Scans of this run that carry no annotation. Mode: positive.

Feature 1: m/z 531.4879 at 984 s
458.399 100
531.488 32
123.116 32
392.351 24

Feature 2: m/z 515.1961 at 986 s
515.196 100
248.150 6
296.840 5

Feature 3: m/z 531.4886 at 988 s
458.399 100
531.489 41
123.116 39
392.352 31
430.404 6

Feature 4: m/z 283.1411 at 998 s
173.511 100
234.613 24
276.068 24
121.339 21
102.077 20

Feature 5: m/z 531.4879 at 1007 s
458.399 100
531.488 66
123.116 34
392.352 29
458.467 10
107.903 6
267.979 6
334.198 5
125.117 5

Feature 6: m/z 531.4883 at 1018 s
458.400 100
531.488 41
123.116 26
392.352 25
424.091 5
478.927 5

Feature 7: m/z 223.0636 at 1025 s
173.513 100
180.594 47
209.010 47
189.922 42
160.516 41
85.682 40
84.144 39
118.138 37

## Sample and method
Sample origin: Sorghum bicolor
Mass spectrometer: Orbitrap Fusion
Sample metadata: method: HSS T3 reversed-phase LC, positive ESI, Orbitrap Fusion; strain: accession PI56; material: root
Study: Sorghum Root Metabolomics
Tags: Sorghum, root, plant
Accession: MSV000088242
